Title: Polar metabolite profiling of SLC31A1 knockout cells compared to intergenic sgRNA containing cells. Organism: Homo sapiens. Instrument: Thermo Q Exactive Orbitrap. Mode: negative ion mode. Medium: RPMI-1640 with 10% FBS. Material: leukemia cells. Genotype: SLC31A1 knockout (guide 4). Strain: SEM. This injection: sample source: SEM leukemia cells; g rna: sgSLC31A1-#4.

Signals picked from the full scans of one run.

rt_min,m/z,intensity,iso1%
7.01,274.000,8.8e6,14
7.01,111.009,7.0e6,6
7.01,193.035,6.3e6,9
7.01,191.020,5.9e6,7
7.01,123.999,4.3e6,-
7.01,147.030,4.2e6,6
7.01,201.041,4.1e6,7
7.01,177.041,3.5e6,8
7.01,275.041,3.4e6,12
7.01,230.010,2.7e6,15
7.01,146.046,2.7e6,-
7.03,119.035,1.2e7,6
7.05,335.062,5.4e7,14
7.05,207.051,6.2e6,9
7.05,162.041,2.8e6,-
7.07,89.024,5.8e7,3
7.07,124.988,1.5e7,6
7.09,199.025,1.4e7,9
7.09,265.056,3.6e6,12
7.11,293.051,3.5e7,11
7.11,217.035,6.2e6,8
7.11,94.980,5.1e6,-
7.13,75.009,7.4e7,-
7.17,75.009,1.3e8,2
7.17,159.011,4.3e7,4
7.19,158.014,1.0e7,6
7.20,245.011,4.3e6,9
7.22,161.009,4.4e7,5
7.22,99.009,2.3e7,4
7.22,192.051,2.1e7,7
7.22,331.012,1.2e7,11
7.22,323.026,5.1e6,12
7.22,362.054,3.4e6,-
7.22,71.014,3.2e6,-
7.22,330.015,2.7e6,-
7.28,307.067,2.8e6,11
7.28,126.905,2.7e6,-
7.30,94.981,5.9e6,-
7.34,233.030,4.0e6,10
7.36,323.062,4.7e6,12
7.38,191.020,7.9e6,7
7.38,129.019,4.9e6,5
7.38,261.061,2.6e6,13
7.42,333.019,8.5e6,16
7.42,114.056,7.4e6,6
7.42,289.029,5.8e6,13
7.45,182.046,1.8e7,9
7.45,215.020,6.6e6,9
7.51,231.051,3.5e6,-
7.51,213.041,3.2e6,9
7.55,94.981,6.6e6,-
7.57,105.019,8.8e7,3
7.57,277.037,2.7e6,8
7.59,189.021,3.2e6,6
7.68,163.025,5.9e6,-
7.72,119.035,4.8e6,-
7.72,72.993,3.1e6,-
7.74,105.019,1.3e9,0
7.74,106.022,4.1e7,1
7.76,341.018,4.9e7,10
7.76,234.991,2.2e7,6
7.78,219.032,3.2e8,7
7.78,218.035,7.9e7,-
7.78,253.002,5.1e7,4
7.78,105.047,5.1e6,-
7.82,107.023,7.2e6,-
7.84,330.979,5.6e6,12
7.84,426.035,2.8e6,17
7.86,165.040,5.9e6,6
7.93,304.048,1.1e7,22
7.93,306.064,7.2e6,21
7.95,192.051,1.8e7,7
7.95,329.032,3.2e6,13
7.97,215.020,1.4e7,10
7.97,94.981,7.9e6,-
7.99,127.004,1.9e7,5
7.99,170.994,1.1e7,7
7.99,335.062,3.8e6,-
8.01,234.062,3.3e6,8
8.01,301.057,2.7e6,17
8.01,263.041,2.7e6,-
8.03,190.036,3.2e7,7
8.03,293.051,1.4e7,11
8.03,305.068,4.7e6,10
8.03,217.035,4.5e6,-
8.05,130.015,3.7e7,4
8.07,402.991,5.3e6,12
8.07,229.959,4.6e6,7
8.07,131.035,4.3e6,4
8.07,321.083,2.9e6,13
8.09,334.059,7.9e6,-
8.09,335.079,4.4e6,8
8.09,379.088,2.8e6,16
8.09,204.051,2.7e6,-
8.11,248.046,9.2e6,-
8.11,154.015,5.0e6,-
8.11,349.078,4.5e6,15
8.12,249.042,3.8e7,8
8.12,88.004,1.3e7,2
8.12,366.085,6.4e6,15
8.12,291.072,4.4e6,14
8.16,279.053,8.0e7,9
8.16,222.062,2.1e7,8
8.16,278.057,2.0e7,-
8.16,313.023,4.7e6,8
8.16,394.080,2.7e6,20
8.18,75.009,2.6e6,-
8.20,201.041,1.2e7,9
8.20,345.075,2.7e6,19
8.22,277.037,9.3e6,10
8.22,94.981,7.0e6,-
8.26,335.043,9.1e7,12
8.26,334.047,2.4e7,-
8.26,373.070,3.5e6,16
8.28,103.004,7.8e7,-
8.28,201.052,6.1e7,8
8.30,369.013,7.6e6,12
8.30,365.084,5.0e6,-
8.32,337.058,4.5e7,12
8.32,336.062,1.1e7,-
8.32,263.058,4.3e6,-
8.34,307.048,1.0e8,10
8.34,306.051,2.6e7,-
8.34,327.057,1.8e7,13
8.34,371.029,2.6e6,-
8.35,341.018,1.4e7,13
8.35,339.074,1.0e7,11
8.35,515.034,3.3e6,-
8.37,163.025,5.4e8,6
8.37,103.004,1.6e8,3
8.37,487.039,1.0e7,23
8.37,329.073,7.7e6,15
8.37,353.018,3.5e6,-
8.39,117.019,9.2e6,6
8.39,101.024,4.0e6,-
8.39,71.014,3.1e6,-
8.41,165.040,5.4e8,5
8.41,309.063,6.6e7,10
8.41,459.044,2.0e7,16
8.41,308.067,1.7e7,-
8.41,323.008,1.5e7,9
8.41,299.062,6.6e6,16
8.41,343.034,5.8e6,14
8.41,489.055,3.8e6,21
8.43,325.023,6.5e6,12
8.43,245.043,4.2e6,-
8.43,461.061,3.4e6,-
8.45,135.030,2.9e9,5
8.45,295.013,3.6e7,9
8.45,75.009,2.9e7,4
8.45,431.050,2.3e7,15
8.45,117.019,1.5e7,4
8.45,89.024,1.2e7,-
8.45,147.030,8.0e6,10
8.47,279.053,4.1e8,9
8.47,278.056,1.0e8,-
8.47,313.023,5.4e7,9
8.47,271.067,1.3e7,11
8.47,391.000,3.8e6,16
8.49,135.072,9.1e6,-
8.49,134.988,9.0e6,-
8.49,135.039,3.6e6,-
8.49,135.040,2.8e6,-
8.51,279.069,2.8e6,-
8.55,137.034,1.4e7,-
8.62,85.029,4.5e6,-
8.62,130.023,2.8e6,-
8.64,321.083,6.7e6,12
8.64,249.042,5.8e6,-
8.66,362.041,3.9e6,-
8.68,365.053,9.2e6,12
8.68,85.029,9.1e6,3
8.68,193.035,7.8e6,6
8.68,355.052,4.4e6,14
8.70,129.019,1.0e8,5
8.70,191.020,9.2e7,7
8.70,335.043,7.9e7,11
8.70,383.047,4.2e7,13
8.70,334.047,2.0e7,-
8.70,363.038,1.7e7,11
8.70,235.046,6.5e6,11
8.70,99.009,3.1e6,-
8.72,391.032,3.0e7,14
8.72,85.029,8.5e6,3
8.72,390.036,7.9e6,-
8.72,319.067,3.8e6,16
8.72,305.032,2.7e6,-
8.74,96.970,5.2e6,-
8.74,94.980,4.9e6,-
8.76,136.033,1.6e7,-
8.76,138.020,2.7e6,-
8.77,168.030,5.0e6,8
8.77,201.040,2.8e6,-
8.79,231.051,1.5e7,11
8.87,305.051,1.1e7,-
8.93,309.063,4.5e7,11
8.93,308.067,1.1e7,-
8.93,337.058,1.1e7,11
8.93,237.062,4.1e6,9
8.93,336.062,2.7e6,-
